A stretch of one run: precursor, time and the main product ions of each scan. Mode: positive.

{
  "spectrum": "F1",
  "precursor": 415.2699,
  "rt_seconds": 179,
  "ions": [[86.1000, 6.89], [89.0636, 100.00], [90.0680, 6.84], [116.0744, 12.26], [132.1076, 5.88], [133.0906, 67.19], [143.1233, 9.05], [145.0556, 8.42], [156.0807, 6.13], [177.1181, 15.39], [201.1318, 17.54], [202.1152, 22.96], [216.1337, 6.18], [247.1365, 11.69]]
}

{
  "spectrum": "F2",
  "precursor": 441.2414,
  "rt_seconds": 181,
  "ions": [[86.1016, 18.03], [164.1130, 43.02], [194.1248, 13.09], [196.1414, 24.62], [212.1371, 30.54], [230.1480, 100.00], [244.1090, 15.44], [292.1301, 10.74], [357.1957, 86.04], [358.1968, 18.20], [387.2059, 14.79], [405.2171, 32.91], [438.2571, 32.37], [439.2611, 14.86]]
}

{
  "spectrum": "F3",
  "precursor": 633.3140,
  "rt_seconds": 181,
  "ions": [[150.0969, 13.92], [182.1248, 24.46], [210.1201, 17.36], [213.1316, 24.00], [216.1306, 15.37], [288.1329, 9.28], [309.1936, 15.44], [387.2076, 100.00], [388.2110, 24.56], [391.1814, 12.01], [417.2198, 21.80], [435.2307, 25.83], [453.2416, 20.10], [597.2900, 16.86]]
}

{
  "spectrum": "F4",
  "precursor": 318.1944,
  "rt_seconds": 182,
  "ions": [[86.1007, 21.63], [98.1005, 6.48], [105.0375, 48.07], [106.0416, 17.42], [120.0862, 10.14], [145.1352, 5.65], [146.0664, 13.20], [149.0658, 100.00], [150.0686, 71.24], [151.0715, 8.06], [159.1023, 6.58], [188.0791, 38.77], [201.1537, 7.09], [205.1050, 5.60]]
}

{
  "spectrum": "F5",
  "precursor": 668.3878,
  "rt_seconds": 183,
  "ions": [[196.1415, 15.50], [213.1309, 11.48], [230.1488, 9.84], [277.2023, 53.86], [278.2048, 10.89], [305.1980, 31.30], [307.2137, 23.05], [317.1978, 9.34], [335.2111, 12.82], [422.2827, 100.00], [423.2865, 20.63], [434.2821, 14.58], [452.2948, 36.69], [453.2971, 11.26]]
}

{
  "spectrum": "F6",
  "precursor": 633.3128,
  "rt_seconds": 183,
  "ions": [[150.0975, 13.10], [182.1244, 8.29], [210.1196, 14.69], [213.1316, 35.57], [216.1310, 9.94], [288.1348, 7.99], [309.1942, 12.04], [387.2072, 100.00], [388.2114, 27.22], [417.2202, 12.90], [435.2290, 13.27], [453.2417, 11.16], [597.2920, 8.38], [615.3033, 6.95]]
}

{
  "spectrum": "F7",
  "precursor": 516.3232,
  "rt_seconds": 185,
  "ions": [[87.0480, 44.51], [89.0642, 84.96], [99.0485, 33.54], [111.0487, 36.62], [125.0649, 18.29], [133.0913, 100.00], [155.0768, 55.32], [173.0882, 17.15], [175.1026, 15.22], [177.1188, 29.10], [195.1313, 15.03], [305.1724, 15.73], [499.2969, 77.15], [500.2997, 18.65]]
}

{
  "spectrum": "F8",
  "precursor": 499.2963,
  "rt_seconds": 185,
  "ions": [[86.1002, 22.30], [87.0477, 53.61], [89.0637, 81.98], [99.0489, 47.22], [111.0488, 57.81], [116.0745, 28.96], [125.0649, 20.07], [131.0745, 20.13], [133.0906, 100.00], [155.0772, 57.37], [177.1200, 28.56], [258.1197, 24.91], [343.2134, 32.47], [497.2610, 78.22]]
}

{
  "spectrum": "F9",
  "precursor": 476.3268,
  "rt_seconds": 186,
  "ions": [[87.0477, 4.86], [89.0638, 82.28], [90.0671, 4.51], [120.0856, 4.11], [133.0913, 100.00], [134.0944, 8.39], [177.1194, 40.36], [184.0830, 4.53], [221.1467, 6.71], [229.1071, 6.73], [264.1335, 4.33], [391.1820, 5.81], [459.2989, 17.44]]
}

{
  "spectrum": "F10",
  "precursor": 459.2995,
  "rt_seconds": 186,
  "ions": [[86.1007, 4.92], [87.0482, 5.29], [89.0639, 100.00], [90.0672, 6.61], [133.0916, 93.12], [134.0940, 4.98], [177.1191, 23.17]]
}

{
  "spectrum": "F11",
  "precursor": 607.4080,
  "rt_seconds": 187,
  "ions": [[126.0597, 5.50], [169.1405, 25.85], [197.1363, 69.43], [198.1396, 7.33], [213.1317, 100.00], [214.1347, 13.26], [296.2094, 82.76], [297.2124, 14.73], [312.2030, 4.35], [367.2867, 11.96], [393.2653, 4.03], [395.2815, 32.23], [396.2850, 6.11], [607.4085, 5.70]]
}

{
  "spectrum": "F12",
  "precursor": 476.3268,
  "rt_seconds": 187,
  "ions": [[89.0639, 82.86], [130.0710, 18.40], [133.0913, 89.06], [156.0872, 7.89], [159.0981, 8.63], [177.1191, 28.44], [183.0994, 26.81], [184.0833, 88.87], [185.0863, 8.85], [188.0792, 9.71], [229.1063, 100.00], [230.1103, 17.15], [260.1237, 8.97], [459.3029, 13.70]]
}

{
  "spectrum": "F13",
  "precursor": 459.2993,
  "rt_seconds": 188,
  "ions": [[84.0857, 11.37], [86.1016, 17.57], [89.0647, 100.00], [90.0676, 10.74], [110.0766, 12.90], [116.0752, 33.37], [128.0760, 8.36], [133.0913, 72.41], [177.1204, 19.45], [183.1189, 13.13], [204.0957, 15.30], [213.1320, 9.78], [215.1486, 16.09], [439.2191, 11.99]]
}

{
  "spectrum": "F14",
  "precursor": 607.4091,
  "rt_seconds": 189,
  "ions": [[116.0758, 6.73], [169.1408, 22.71], [197.1367, 62.01], [198.1391, 9.19], [213.1323, 100.00], [214.1351, 10.39], [291.1335, 5.70], [296.2089, 79.49], [297.2114, 11.72], [365.1528, 6.38], [367.2872, 8.84], [395.2819, 29.98], [396.2866, 7.08], [607.4091, 4.52]]
}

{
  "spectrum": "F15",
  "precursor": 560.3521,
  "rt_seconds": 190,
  "ions": [[87.0481, 25.49], [89.0640, 63.33], [99.0485, 27.47], [111.0487, 35.69], [133.0915, 100.00], [155.0768, 57.23], [173.0879, 16.06], [175.1043, 16.81], [177.1199, 36.43], [261.1447, 17.30], [305.1724, 21.46], [543.3258, 80.47], [544.3286, 22.18], [557.3030, 17.86]]
}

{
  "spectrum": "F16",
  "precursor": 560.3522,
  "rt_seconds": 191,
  "ions": [[87.0483, 33.20], [89.0639, 68.36], [99.0485, 25.29], [111.0487, 33.25], [125.0648, 14.53], [129.0602, 12.92], [133.0914, 100.00], [155.0768, 46.36], [173.0882, 14.27], [177.1196, 30.54], [227.0757, 16.15], [305.1731, 13.57], [543.3259, 65.77], [544.3290, 14.31]]
}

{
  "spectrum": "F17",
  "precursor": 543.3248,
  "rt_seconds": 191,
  "ions": [[87.0485, 39.50], [89.0639, 87.16], [99.0484, 36.52], [111.0487, 52.34], [125.0645, 24.76], [129.0602, 17.99], [133.0917, 100.00], [155.0770, 51.46], [173.0871, 14.95], [177.1192, 34.23], [195.1303, 12.43], [213.1314, 28.93], [541.2927, 12.52], [543.3248, 14.50]]
}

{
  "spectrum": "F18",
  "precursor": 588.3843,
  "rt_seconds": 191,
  "ions": [[133.0916, 16.04], [197.1004, 15.88], [213.1326, 100.00], [214.1361, 11.49], [233.1049, 12.66], [243.0901, 17.81], [261.1008, 26.00], [346.1949, 32.01], [374.1929, 14.79], [541.2794, 15.54], [543.3267, 19.54], [585.3327, 28.12], [586.3404, 13.02], [588.3848, 12.85]]
}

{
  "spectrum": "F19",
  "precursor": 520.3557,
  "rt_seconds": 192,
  "ions": [[87.0483, 5.50], [89.0638, 67.77], [133.0914, 100.00], [134.0949, 7.25], [177.1196, 42.19], [221.1472, 8.13], [503.3288, 19.09], [504.3326, 4.85]]
}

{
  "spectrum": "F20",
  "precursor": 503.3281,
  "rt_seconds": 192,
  "ions": [[86.1007, 4.15], [87.0484, 5.74], [89.0640, 95.31], [90.0676, 5.21], [131.0756, 4.52], [133.0916, 100.00], [134.0948, 6.82], [177.1189, 29.17], [258.1187, 4.50]]
}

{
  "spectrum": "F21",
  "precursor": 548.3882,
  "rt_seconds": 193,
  "ions": [[86.1010, 7.53], [89.0644, 34.03], [116.0757, 6.13], [133.0919, 100.00], [134.0942, 7.90], [177.1201, 45.17], [213.1327, 23.51], [221.1467, 10.83], [268.0938, 6.80], [291.1325, 5.13], [337.1201, 16.89], [503.3296, 35.13], [504.3336, 7.31], [548.3898, 41.48]]
}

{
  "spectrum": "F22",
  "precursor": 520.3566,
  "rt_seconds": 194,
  "ions": [[87.0484, 4.82], [89.0637, 79.74], [133.0917, 100.00], [134.0950, 9.40], [156.0874, 38.53], [157.0920, 5.63], [174.0982, 12.27], [175.1037, 5.73], [177.1199, 35.52], [201.1094, 6.61], [221.1467, 5.03], [342.1960, 7.90], [360.2076, 9.70], [503.3311, 16.39]]
}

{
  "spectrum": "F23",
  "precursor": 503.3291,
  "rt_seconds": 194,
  "ions": [[70.0715, 8.98], [86.1015, 14.90], [89.0643, 100.00], [90.0678, 7.48], [110.0763, 8.51], [116.0771, 8.28], [133.0913, 78.52], [134.0953, 8.75], [177.1212, 17.68], [181.0572, 7.62], [213.1335, 6.87], [258.1179, 15.84], [341.1986, 8.94], [343.2130, 7.67]]
}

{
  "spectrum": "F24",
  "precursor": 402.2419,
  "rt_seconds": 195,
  "ions": [[86.1010, 15.73], [128.1125, 100.00], [129.1164, 10.61], [144.1083, 63.92], [241.2024, 10.48], [257.1975, 4.11], [289.1526, 4.31]]
}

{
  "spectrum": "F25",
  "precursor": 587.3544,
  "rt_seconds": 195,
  "ions": [[87.0480, 28.96], [89.0641, 72.56], [99.0487, 29.47], [111.0488, 28.54], [133.0917, 100.00], [155.0766, 42.50], [177.1202, 23.51], [213.1332, 68.85], [243.0901, 16.00], [261.1028, 18.14], [293.1741, 24.71], [313.1555, 39.94], [346.1954, 15.81], [587.3524, 16.66]]
}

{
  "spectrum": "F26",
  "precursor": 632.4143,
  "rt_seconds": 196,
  "ions": [[89.0641, 34.13], [99.0488, 16.33], [133.0917, 85.89], [155.0770, 33.79], [177.1201, 41.26], [195.1311, 12.05], [213.1328, 54.00], [249.1240, 20.03], [349.2024, 12.03], [587.3549, 70.31], [588.3588, 24.26], [629.3666, 35.72], [630.3673, 15.26], [632.4156, 100.00]]
}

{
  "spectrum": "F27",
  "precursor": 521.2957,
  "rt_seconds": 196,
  "ions": [[128.1126, 12.52], [134.0776, 100.00], [156.0873, 19.13], [217.1174, 20.81], [225.1340, 10.52], [245.1128, 15.05], [249.1248, 13.05], [269.1747, 9.74], [293.1748, 93.95], [294.1808, 18.32], [335.1860, 17.22], [362.1987, 49.41], [363.2014, 11.68], [521.2983, 66.41]]
}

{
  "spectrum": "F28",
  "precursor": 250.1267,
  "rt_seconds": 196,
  "ions": [[128.0674, 40.58], [129.0752, 74.12], [131.0912, 43.43], [141.0758, 49.39], [142.0832, 28.44], [144.0636, 50.39], [145.0701, 40.36], [157.0717, 45.41], [159.0880, 100.00], [170.0802, 42.75], [171.0864, 27.39], [187.0836, 37.67], [203.0788, 41.16], [204.0870, 55.71]]
}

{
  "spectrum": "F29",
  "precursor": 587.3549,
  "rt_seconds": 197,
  "ions": [[87.0486, 30.47], [89.0641, 74.22], [99.0488, 25.66], [111.0495, 24.87], [125.0653, 16.44], [133.0918, 87.74], [155.0771, 42.87], [177.1200, 34.38], [213.1325, 100.00], [243.0912, 19.32], [261.1013, 27.95], [313.1556, 20.04], [346.1949, 26.22], [585.3170, 65.53]]
}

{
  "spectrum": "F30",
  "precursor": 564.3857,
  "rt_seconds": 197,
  "ions": [[87.0485, 4.84], [89.0641, 54.35], [131.0761, 4.23], [133.0916, 100.00], [134.0953, 8.14], [175.1035, 4.02], [177.1201, 46.19], [178.1236, 4.14], [221.1477, 8.87], [547.3581, 24.60], [548.3608, 6.74], [564.3868, 5.33]]
}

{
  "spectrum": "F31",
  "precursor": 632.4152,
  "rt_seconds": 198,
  "ions": [[133.0921, 29.03], [203.1116, 29.52], [213.1325, 94.24], [249.1220, 26.42], [277.1098, 15.84], [310.1910, 19.29], [369.2077, 18.13], [414.2199, 16.67], [585.3090, 100.00], [586.3106, 26.27], [587.3538, 18.81], [629.3668, 77.39], [630.3693, 38.43], [632.4147, 25.34]]
}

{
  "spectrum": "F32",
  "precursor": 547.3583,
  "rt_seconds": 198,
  "ions": [[87.0481, 6.55], [89.0639, 79.20], [90.0680, 5.34], [133.0917, 100.00], [134.0961, 8.23], [177.1199, 31.59], [285.1430, 5.62], [337.1189, 5.92], [545.2263, 4.23]]
}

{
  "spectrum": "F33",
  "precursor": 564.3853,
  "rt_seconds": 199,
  "ions": [[87.0486, 5.56], [89.0642, 66.89], [131.0758, 4.38], [133.0917, 100.00], [134.0955, 8.73], [175.1045, 4.29], [177.1198, 38.57], [221.1478, 7.79], [338.1866, 7.78], [547.3570, 18.87], [548.3614, 5.82], [564.3865, 4.28]]
}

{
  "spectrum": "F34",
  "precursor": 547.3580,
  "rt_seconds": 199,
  "ions": [[87.0501, 4.48], [89.0641, 88.18], [90.0683, 4.80], [116.0742, 4.58], [133.0921, 100.00], [134.0962, 6.60], [175.1039, 5.08], [177.1200, 30.08], [178.1252, 4.23], [213.1326, 10.28], [285.1422, 32.25], [286.1458, 6.98], [337.1186, 16.24], [341.2343, 4.40]]
}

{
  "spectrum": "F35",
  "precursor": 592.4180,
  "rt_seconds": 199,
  "ions": [[89.0646, 42.33], [131.0754, 9.94], [133.0921, 100.00], [134.0965, 9.23], [175.1036, 9.31], [177.1196, 78.56], [181.0568, 14.25], [213.1308, 17.43], [221.1483, 14.36], [279.1343, 9.74], [307.1666, 12.62], [337.1187, 30.76], [547.3542, 39.01], [592.4196, 60.25]]
}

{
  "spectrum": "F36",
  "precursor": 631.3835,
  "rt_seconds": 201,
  "ions": [[87.0475, 20.84], [89.0641, 50.63], [99.0483, 19.78], [111.0491, 24.84], [125.0658, 12.81], [133.0918, 100.00], [155.0772, 46.14], [173.0889, 13.32], [175.1040, 11.47], [177.1203, 33.20], [199.1051, 11.08], [213.1332, 15.76], [287.1620, 11.76], [631.3829, 19.42]]
}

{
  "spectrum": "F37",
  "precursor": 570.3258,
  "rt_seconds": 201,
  "ions": [[116.0755, 10.72], [128.1131, 13.02], [196.1405, 7.87], [213.1329, 100.00], [214.1356, 13.05], [215.1472, 6.48], [217.1092, 8.20], [243.1455, 7.95], [245.1058, 17.13], [323.2109, 43.97], [324.2139, 8.52], [353.2239, 6.58], [371.2360, 10.32], [408.2334, 7.06]]
}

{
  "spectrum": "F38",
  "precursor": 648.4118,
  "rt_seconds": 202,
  "ions": [[87.0487, 20.17], [89.0642, 57.47], [99.0490, 16.71], [111.0494, 21.45], [125.0654, 10.87], [131.0758, 9.67], [133.0921, 100.00], [155.0773, 38.94], [173.0881, 12.79], [177.1205, 35.67], [337.1205, 21.02], [631.3853, 51.86], [632.3883, 17.77], [648.4125, 9.72]]
}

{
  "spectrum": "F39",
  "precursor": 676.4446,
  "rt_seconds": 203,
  "ions": [[114.0974, 20.92], [133.0920, 25.59], [213.1320, 20.42], [277.1668, 100.00], [305.1634, 86.52], [337.1217, 20.81], [365.1529, 41.28], [404.2385, 18.73], [629.3354, 52.39], [630.3359, 19.12], [631.3806, 17.91], [673.3952, 36.04], [674.3973, 20.79], [676.4456, 37.99]]
}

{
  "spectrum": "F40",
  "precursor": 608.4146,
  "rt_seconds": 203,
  "ions": [[87.0488, 6.06], [89.0641, 60.99], [131.0760, 4.07], [133.0919, 100.00], [134.0953, 7.52], [175.1042, 5.46], [177.1202, 44.36], [221.1483, 8.29], [267.1687, 7.40], [293.1750, 4.46], [591.3879, 21.45], [592.3906, 5.97], [608.4137, 10.03]]
}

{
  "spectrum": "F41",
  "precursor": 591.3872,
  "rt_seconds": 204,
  "ions": [[87.0491, 7.57], [89.0642, 73.97], [131.0761, 5.11], [133.0921, 100.00], [134.0953, 6.81], [177.1202, 31.08], [221.1492, 5.00], [275.1019, 6.30]]
}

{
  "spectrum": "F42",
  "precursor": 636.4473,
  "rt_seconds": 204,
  "ions": [[86.1024, 8.23], [89.0645, 46.83], [116.0759, 13.11], [133.0926, 100.00], [134.0963, 12.10], [175.1061, 7.56], [177.1202, 51.27], [178.1245, 9.71], [213.1330, 12.85], [221.1499, 18.29], [337.1234, 10.03], [591.3872, 45.83], [592.3851, 11.75], [636.4488, 78.66]]
}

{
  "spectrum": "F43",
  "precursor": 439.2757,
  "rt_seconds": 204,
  "ions": [[70.0696, 6.13], [72.0850, 18.85], [86.1010, 8.95], [116.0760, 100.00], [117.0794, 9.99], [129.0708, 4.37], [194.1257, 10.26], [197.1374, 44.31], [198.1402, 4.45], [215.1477, 9.66], [225.1336, 7.84]]
}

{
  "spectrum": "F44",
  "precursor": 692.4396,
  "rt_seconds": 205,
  "ions": [[87.0480, 16.71], [89.0642, 49.51], [99.0488, 15.10], [111.0490, 17.76], [133.0918, 100.00], [155.0772, 40.48], [173.0882, 13.23], [175.1038, 11.47], [177.1199, 46.90], [213.1329, 24.85], [305.1733, 12.30], [675.4112, 68.12], [676.4156, 20.78], [692.4399, 26.17]]
}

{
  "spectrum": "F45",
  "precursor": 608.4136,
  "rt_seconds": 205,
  "ions": [[86.1007, 9.30], [87.0466, 9.97], [89.0642, 63.96], [133.0920, 100.00], [134.0929, 9.69], [177.1209, 37.67], [213.1340, 16.63], [267.1688, 35.89], [291.1363, 9.00], [293.1737, 25.49], [337.1208, 8.37], [357.1859, 11.33], [591.3836, 22.31], [608.4122, 15.09]]
}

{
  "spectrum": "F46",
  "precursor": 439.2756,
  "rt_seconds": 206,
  "ions": [[70.0690, 8.56], [72.0844, 18.64], [86.0998, 11.14], [116.0755, 100.00], [117.0809, 5.34], [129.0737, 7.50], [130.0896, 5.42], [194.1259, 6.56], [197.1371, 38.43], [213.1313, 8.53], [215.1491, 7.54], [225.1355, 8.00], [229.1631, 5.23], [437.2469, 5.65]]
}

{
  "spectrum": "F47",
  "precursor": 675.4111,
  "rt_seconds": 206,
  "ions": [[87.0487, 19.57], [89.0639, 55.96], [99.0486, 19.82], [111.0488, 18.80], [125.0654, 8.81], [131.0758, 11.59], [133.0915, 100.00], [134.0950, 10.11], [155.0776, 42.92], [173.0887, 12.10], [177.1200, 40.38], [199.1055, 11.54], [213.1329, 12.50], [675.4120, 14.29]]
}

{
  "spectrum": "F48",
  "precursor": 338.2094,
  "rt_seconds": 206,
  "ions": [[69.0377, 21.85], [83.0532, 26.90], [87.0476, 63.92], [89.0640, 100.00], [99.0485, 84.47], [100.0546, 17.74], [109.0704, 16.11], [111.0486, 42.55], [122.0715, 25.54], [129.0591, 19.49], [133.0907, 40.06], [140.1476, 15.81], [144.0847, 17.98], [155.0787, 39.23]]
}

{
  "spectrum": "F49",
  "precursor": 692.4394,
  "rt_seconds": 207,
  "ions": [[87.0483, 20.14], [89.0641, 56.45], [99.0487, 16.52], [111.0491, 17.40], [131.0760, 11.24], [133.0917, 100.00], [155.0773, 35.82], [173.0877, 11.88], [177.1200, 40.92], [199.1050, 10.94], [213.1326, 27.25], [675.4127, 46.04], [676.4154, 14.87], [692.4398, 15.61]]
}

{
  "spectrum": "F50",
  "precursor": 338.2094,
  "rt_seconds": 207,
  "ions": [[87.0480, 30.85], [89.0638, 45.75], [99.0483, 27.61], [111.0489, 27.48], [133.0932, 31.11], [161.0720, 32.86], [181.0474, 26.58], [189.0504, 26.31], [207.0642, 54.45], [233.0780, 35.80], [251.0908, 100.00], [277.1063, 60.63], [315.1713, 47.20], [321.1364, 31.11]]
}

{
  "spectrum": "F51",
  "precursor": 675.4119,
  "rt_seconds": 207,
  "ions": [[87.0485, 14.66], [89.0642, 46.34], [99.0479, 14.72], [111.0488, 10.74], [133.0917, 73.24], [155.0776, 19.14], [163.0829, 8.79], [175.1054, 6.85], [177.1195, 32.50], [213.1317, 28.86], [337.1194, 9.61], [365.1544, 19.42], [672.3776, 6.88], [673.3730, 100.00]]
}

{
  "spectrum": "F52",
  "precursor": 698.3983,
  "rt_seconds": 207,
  "ions": [[213.1310, 2.69], [698.3988, 100.00]]
}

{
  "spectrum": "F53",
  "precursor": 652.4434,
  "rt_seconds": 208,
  "ions": [[87.0483, 6.52], [89.0641, 58.11], [131.0760, 5.70], [133.0918, 100.00], [134.0951, 6.97], [175.1047, 5.03], [177.1203, 43.51], [221.1475, 8.67], [265.1774, 4.72], [337.1210, 25.20], [338.1247, 4.03], [635.4165, 22.69], [636.4196, 6.48], [652.4445, 13.56]]
}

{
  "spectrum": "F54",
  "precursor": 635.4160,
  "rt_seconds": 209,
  "ions": [[87.0483, 9.86], [89.0643, 71.29], [90.0679, 4.68], [131.0761, 4.59], [133.0920, 100.00], [134.0961, 8.40], [175.1041, 6.08], [177.1203, 32.20], [213.1331, 6.95], [221.1505, 6.21], [307.1683, 4.11], [321.1451, 10.34], [337.1235, 7.46]]
}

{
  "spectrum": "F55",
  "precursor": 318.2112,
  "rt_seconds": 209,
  "ions": [[73.0320, 12.30], [80.0596, 10.52], [89.0634, 27.91], [99.0488, 10.60], [105.0391, 40.36], [106.0424, 22.62], [128.1128, 20.28], [133.0930, 10.36], [149.0661, 100.00], [150.0695, 76.46], [162.0997, 9.56], [167.0409, 11.79], [167.0781, 13.06], [193.0945, 21.79]]
}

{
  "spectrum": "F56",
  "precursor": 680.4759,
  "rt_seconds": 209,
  "ions": [[86.1009, 8.38], [89.0634, 23.39], [116.0753, 6.12], [133.0917, 37.79], [177.1210, 22.88], [213.1331, 19.27], [337.1212, 56.10], [341.2337, 5.96], [365.1541, 100.00], [366.1562, 28.98], [367.1582, 7.26], [367.2279, 6.82], [635.4142, 10.80], [680.4747, 36.04]]
}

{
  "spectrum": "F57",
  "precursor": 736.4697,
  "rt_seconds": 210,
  "ions": [[87.0484, 14.58], [89.0642, 49.68], [99.0489, 13.71], [111.0493, 13.38], [131.0767, 9.67], [133.0922, 100.00], [155.0776, 34.18], [173.0890, 8.87], [175.1044, 9.50], [177.1203, 43.31], [199.1057, 9.95], [719.4428, 46.44], [720.4459, 16.20], [736.4707, 25.44]]
}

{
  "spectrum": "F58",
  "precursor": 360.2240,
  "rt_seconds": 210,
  "ions": [[69.0379, 19.25], [83.0540, 24.04], [87.0480, 40.55], [89.0642, 64.60], [99.0491, 57.47], [105.0386, 44.92], [111.0491, 39.50], [122.0708, 30.47], [133.0919, 45.41], [144.0866, 20.98], [155.0779, 34.08], [156.0880, 100.00], [163.0829, 74.46], [174.0983, 26.25]]
}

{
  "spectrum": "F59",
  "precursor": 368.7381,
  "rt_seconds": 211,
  "ions": [[83.0538, 42.53], [87.0487, 78.22], [89.0645, 100.00], [99.0484, 80.03], [111.0492, 46.07], [122.0706, 24.68], [133.0910, 37.11], [155.0766, 29.96], [305.1709, 22.25], [331.1870, 23.82], [347.1850, 22.09], [349.2021, 35.77], [367.1936, 23.74], [367.2263, 96.29]]
}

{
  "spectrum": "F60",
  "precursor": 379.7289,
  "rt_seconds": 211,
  "ions": [[83.0902, 4.25], [87.0489, 4.38], [89.0636, 6.91], [97.1059, 18.03], [107.0910, 5.52], [125.1017, 48.41], [143.1132, 5.01], [171.1098, 44.92], [172.1133, 7.06], [189.1209, 100.00], [190.1247, 14.88], [251.0923, 6.00], [277.1072, 5.40], [357.1849, 5.92]]
}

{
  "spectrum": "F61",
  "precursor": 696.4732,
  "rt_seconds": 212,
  "ions": [[87.0481, 5.11], [89.0643, 48.05], [131.0766, 7.42], [133.0922, 100.00], [134.0959, 8.26], [175.1050, 7.12], [177.1206, 48.24], [178.1236, 4.78], [221.1489, 10.86], [265.1773, 5.14], [679.4457, 25.10], [680.4493, 8.44], [696.4726, 19.12]]
}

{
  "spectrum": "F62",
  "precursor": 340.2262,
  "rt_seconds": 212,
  "ions": [[73.0326, 29.30], [86.1004, 15.70], [89.0644, 100.00], [102.0737, 20.95], [105.0388, 61.23], [110.0760, 20.70], [124.0856, 15.50], [133.0925, 74.90], [144.0879, 18.31], [163.0821, 57.37], [177.1186, 22.71], [181.0584, 14.53], [229.1640, 30.10], [338.1242, 12.08]]
}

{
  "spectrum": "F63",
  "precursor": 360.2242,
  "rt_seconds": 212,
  "ions": [[89.0651, 34.39], [105.0388, 60.21], [133.0924, 28.46], [156.0882, 18.39], [163.0357, 19.34], [163.0828, 100.00], [196.0951, 15.24], [207.0647, 31.68], [218.1084, 17.32], [233.0816, 24.37], [251.0926, 45.64], [277.1092, 37.64], [321.1387, 16.97], [337.1859, 35.87]]
}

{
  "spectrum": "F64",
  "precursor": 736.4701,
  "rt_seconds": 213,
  "ions": [[87.0495, 13.54], [89.0642, 45.85], [99.0499, 10.88], [111.0494, 10.30], [131.0773, 12.68], [133.0927, 100.00], [155.0771, 30.30], [177.1211, 33.40], [213.1329, 34.55], [221.1474, 9.75], [545.2039, 9.96], [719.4418, 36.50], [720.4509, 11.02], [736.4689, 22.13]]
}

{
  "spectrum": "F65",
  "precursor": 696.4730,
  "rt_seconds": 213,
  "ions": [[87.0485, 7.01], [89.0646, 65.82], [131.0758, 6.90], [133.0923, 100.00], [134.0956, 7.56], [175.1046, 7.47], [177.1203, 49.76], [178.1253, 5.67], [221.1479, 8.45], [679.4462, 21.42], [680.4491, 8.17], [696.4731, 17.11]]
}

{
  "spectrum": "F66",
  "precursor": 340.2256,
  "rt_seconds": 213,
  "ions": [[73.0338, 17.38], [86.1023, 22.92], [89.0644, 29.81], [105.0392, 48.14], [110.0768, 100.00], [130.0714, 24.57], [133.0914, 21.36], [144.0871, 70.46], [156.0869, 26.88], [157.0850, 26.27], [163.0837, 46.22], [183.1009, 42.92], [229.1656, 70.75], [267.1693, 22.14]]
}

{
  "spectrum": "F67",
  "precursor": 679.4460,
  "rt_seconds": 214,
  "ions": [[89.0652, 22.51], [116.0755, 6.52], [133.0928, 47.88], [156.0854, 7.44], [177.1198, 10.15], [213.1325, 18.77], [227.0925, 6.75], [307.1648, 7.48], [337.1199, 56.30], [338.1272, 14.69], [341.2355, 8.78], [365.1540, 100.00], [365.2118, 7.59], [366.1570, 23.58]]
}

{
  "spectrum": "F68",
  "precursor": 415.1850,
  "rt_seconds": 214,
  "ions": [[89.0670, 26.46], [133.0918, 30.05], [137.0674, 20.04], [143.1221, 20.45], [156.0846, 19.24], [167.0768, 29.25], [173.0685, 58.74], [190.1334, 19.93], [205.0967, 40.89], [208.1458, 19.04], [217.0977, 43.90], [227.0724, 26.46], [245.0819, 76.27], [263.0920, 100.00]]
}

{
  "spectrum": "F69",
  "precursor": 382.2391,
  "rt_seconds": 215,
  "ions": [[69.0386, 19.93], [73.0324, 14.34], [83.0530, 19.10], [87.0494, 52.88], [89.0642, 100.00], [99.0497, 43.75], [111.0500, 35.42], [122.0705, 28.42], [129.0597, 13.89], [133.0926, 43.70], [144.0845, 12.45], [155.0780, 23.27], [177.1202, 18.76], [251.0916, 14.79]]
}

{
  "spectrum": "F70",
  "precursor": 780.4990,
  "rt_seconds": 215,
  "ions": [[87.0482, 13.43], [89.0644, 46.12], [99.0494, 10.95], [111.0493, 10.74], [131.0769, 8.61], [133.0921, 100.00], [155.0780, 30.22], [173.0893, 9.91], [177.1200, 35.84], [243.1340, 8.67], [287.1626, 9.52], [763.4720, 40.45], [764.4716, 15.03], [780.5004, 28.27]]
}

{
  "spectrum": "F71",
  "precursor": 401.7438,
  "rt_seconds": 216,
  "ions": [[87.0489, 64.76], [89.0651, 100.00], [99.0486, 73.68], [111.0477, 43.56], [133.0932, 68.78], [167.0761, 40.64], [177.1194, 37.56], [251.0933, 50.28], [303.1566, 39.73], [305.1697, 64.43], [331.1896, 43.01], [347.1891, 40.47], [349.1981, 38.66], [391.2117, 45.37]]
}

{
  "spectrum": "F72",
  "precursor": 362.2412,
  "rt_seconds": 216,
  "ions": [[58.0468, 8.44], [73.0328, 42.97], [80.0603, 15.36], [87.0483, 10.96], [89.0647, 100.00], [102.0722, 19.86], [105.0383, 60.01], [107.0562, 17.87], [124.0891, 7.13], [133.0925, 77.25], [163.0827, 68.26], [163.1214, 9.12], [177.1213, 19.65], [184.0536, 25.37]]
}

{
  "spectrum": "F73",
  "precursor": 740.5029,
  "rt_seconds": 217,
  "ions": [[87.0496, 8.17], [89.0643, 51.07], [131.0767, 7.09], [133.0922, 100.00], [134.0962, 7.44], [175.1050, 6.99], [177.1211, 49.71], [221.1500, 10.16], [265.1759, 5.34], [268.1089, 6.08], [498.2260, 7.61], [723.4749, 22.78], [724.4748, 8.54], [740.5036, 24.24]]
}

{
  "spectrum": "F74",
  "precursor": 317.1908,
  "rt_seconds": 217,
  "ions": [[105.0388, 27.03], [107.0545, 100.00], [108.0579, 7.92], [133.0711, 27.37], [145.0726, 7.34], [147.0870, 10.15], [149.0672, 70.41], [150.0696, 7.03], [187.1198, 7.85]]
}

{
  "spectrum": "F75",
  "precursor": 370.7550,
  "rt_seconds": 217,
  "ions": [[86.1007, 29.93], [89.0646, 66.26], [114.0970, 88.23], [126.0615, 12.01], [128.1131, 66.46], [133.0928, 50.34], [170.0691, 17.98], [177.1192, 14.70], [194.1272, 100.00], [199.1908, 19.67], [212.1393, 68.16], [227.1867, 43.21], [240.1342, 22.41], [368.2311, 11.07]]
}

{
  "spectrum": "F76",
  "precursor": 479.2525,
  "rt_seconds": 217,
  "ions": [[107.0544, 100.00], [108.0580, 5.45], [121.0701, 4.79], [133.0713, 32.23], [145.0710, 5.76], [147.0882, 14.06], [149.0672, 8.34], [161.1035, 7.20], [173.0686, 4.92], [187.1212, 28.17], [281.1668, 16.59]]
}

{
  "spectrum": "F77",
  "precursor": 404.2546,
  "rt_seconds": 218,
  "ions": [[87.0487, 35.86], [89.0648, 100.00], [99.0491, 41.36], [100.0570, 14.00], [111.0499, 33.59], [122.0703, 19.56], [129.0601, 14.38], [133.0936, 52.49], [144.0849, 18.52], [152.0780, 83.45], [155.0776, 19.40], [156.0869, 18.86], [177.1212, 14.32], [237.1700, 19.40]]
}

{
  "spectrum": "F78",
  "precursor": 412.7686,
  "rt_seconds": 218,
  "ions": [[69.0384, 25.02], [83.0541, 17.07], [87.0475, 48.22], [89.0642, 100.00], [99.0491, 43.90], [111.0493, 43.95], [122.0696, 26.88], [133.0924, 85.50], [155.0773, 29.64], [177.1213, 16.96], [347.1855, 16.96], [349.2020, 22.40], [391.2095, 23.45], [393.2299, 27.37]]
}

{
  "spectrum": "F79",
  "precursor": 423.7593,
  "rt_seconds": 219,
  "ions": [[87.0489, 39.06], [89.0641, 100.00], [99.0498, 51.30], [111.0510, 27.75], [133.0921, 69.87], [155.0782, 32.96], [177.1208, 39.11], [251.0924, 37.27], [277.1113, 26.48], [305.1753, 29.15], [349.1982, 33.74], [375.2180, 26.71], [391.2166, 33.51], [393.2306, 39.63]]
}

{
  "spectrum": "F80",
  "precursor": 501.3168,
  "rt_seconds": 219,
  "ions": [[87.0499, 10.26], [89.0645, 36.25], [111.0492, 11.16], [130.0715, 12.25], [133.0921, 36.06], [155.0770, 13.09], [159.1001, 16.22], [170.0678, 16.41], [183.1024, 16.24], [184.0848, 54.15], [188.0813, 10.97], [229.1086, 100.00], [230.1114, 11.32], [498.2791, 15.92]]
}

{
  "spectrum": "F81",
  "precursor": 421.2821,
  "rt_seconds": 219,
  "ions": [[87.0481, 35.60], [89.0654, 72.31], [99.0495, 46.31], [111.0495, 62.84], [129.0631, 33.94], [133.0926, 100.00], [155.0773, 40.60], [167.0787, 33.25], [177.1188, 36.30], [181.0001, 47.29], [251.0945, 40.48], [277.1118, 43.80], [305.1725, 39.09], [347.1839, 44.51]]
}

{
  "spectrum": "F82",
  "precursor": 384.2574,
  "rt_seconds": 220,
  "ions": [[73.0335, 45.39], [80.0593, 13.82], [86.1007, 10.14], [87.0496, 12.46], [89.0644, 100.00], [90.0680, 6.30], [102.0733, 17.97], [111.0782, 8.87], [124.0876, 13.77], [133.0930, 56.10], [149.0674, 7.48], [156.1455, 6.87], [177.1209, 21.69], [270.1933, 15.75]]
}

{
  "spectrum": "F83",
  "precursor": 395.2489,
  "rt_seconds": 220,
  "ions": [[73.0330, 12.94], [86.1013, 9.52], [89.0653, 100.00], [102.0735, 9.77], [124.0912, 14.90], [133.0933, 63.18], [160.1209, 10.52], [177.1207, 20.36], [203.0905, 13.48], [204.0561, 11.56], [249.1015, 15.73], [277.1590, 9.72], [379.2554, 8.60], [393.1805, 13.77]]
}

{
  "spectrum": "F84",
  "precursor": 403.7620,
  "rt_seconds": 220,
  "ions": [[87.0493, 18.32], [89.0648, 100.00], [133.0922, 94.09], [144.0857, 25.33], [144.1101, 25.56], [161.0745, 20.95], [174.0815, 20.09], [177.1226, 42.20], [207.0636, 24.95], [218.1109, 22.40], [240.1260, 21.55], [251.0947, 38.03], [277.1094, 46.82], [381.2174, 28.33]]
}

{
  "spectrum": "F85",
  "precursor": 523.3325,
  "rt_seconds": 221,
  "ions": [[87.0482, 20.08], [89.0648, 97.02], [95.0551, 13.45], [99.0501, 15.75], [111.0505, 27.20], [133.0927, 100.00], [137.0662, 26.32], [155.0788, 28.05], [177.1216, 24.16], [199.1069, 20.06], [243.1355, 18.14], [287.1631, 13.33], [520.2938, 36.40], [520.7941, 23.43]]
}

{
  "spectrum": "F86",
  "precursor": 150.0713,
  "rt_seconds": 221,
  "ions": [[77.0437, 21.17], [95.0547, 27.59], [105.0406, 100.00], [106.0443, 7.45]]
}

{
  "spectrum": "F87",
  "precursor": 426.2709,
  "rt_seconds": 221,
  "ions": [[87.0496, 10.64], [89.0650, 23.46], [99.0506, 11.07], [105.0390, 35.64], [106.0435, 14.65], [111.0495, 8.26], [133.0940, 21.23], [149.0679, 100.00], [150.0715, 69.43], [151.0737, 37.38], [211.1087, 8.64], [212.1101, 9.69], [213.1150, 12.14], [230.0823, 23.17]]
}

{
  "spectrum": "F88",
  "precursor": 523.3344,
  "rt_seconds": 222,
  "ions": [[87.0482, 15.44], [89.0647, 54.59], [105.0391, 16.70], [111.0504, 12.99], [133.0934, 76.56], [137.0684, 13.56], [149.0700, 17.80], [155.0788, 24.48], [177.1211, 22.62], [181.0598, 100.00], [185.0921, 14.31], [213.1356, 12.95], [520.2939, 16.48], [520.7963, 11.81]]
}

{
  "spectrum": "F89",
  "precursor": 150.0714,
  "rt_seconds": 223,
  "ions": [[77.0437, 23.18], [95.0548, 28.88], [105.0408, 100.00], [106.0445, 7.86]]
}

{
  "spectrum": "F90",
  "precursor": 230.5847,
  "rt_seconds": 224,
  "ions": [[77.0435, 6.52], [95.0546, 10.00], [105.0399, 100.00], [106.0433, 9.75], [149.0681, 55.96], [150.0715, 8.45], [161.0004, 8.86], [179.0119, 22.57], [197.0235, 35.94], [215.0345, 56.49], [216.0377, 5.15]]
}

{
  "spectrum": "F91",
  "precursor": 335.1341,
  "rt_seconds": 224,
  "ions": [[105.0396, 94.53], [145.0253, 8.22], [149.0681, 22.08], [161.0003, 9.62], [163.0372, 20.80], [179.0118, 21.67], [181.0481, 16.20], [197.0233, 39.70], [207.0659, 13.82], [215.0347, 64.60], [225.0776, 9.41], [230.0831, 100.00], [267.0695, 36.43], [285.0808, 54.59]]
}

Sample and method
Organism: Homo sapiens
Mass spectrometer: maXis
Preparation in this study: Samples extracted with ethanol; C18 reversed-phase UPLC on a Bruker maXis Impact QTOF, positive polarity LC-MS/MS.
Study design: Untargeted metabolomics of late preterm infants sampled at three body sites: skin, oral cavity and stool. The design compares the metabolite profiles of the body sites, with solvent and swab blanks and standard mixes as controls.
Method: C18 RP-UPLC maXis Impact positive mode
Material: feces
Clinical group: healthy late preterm infant
Tags: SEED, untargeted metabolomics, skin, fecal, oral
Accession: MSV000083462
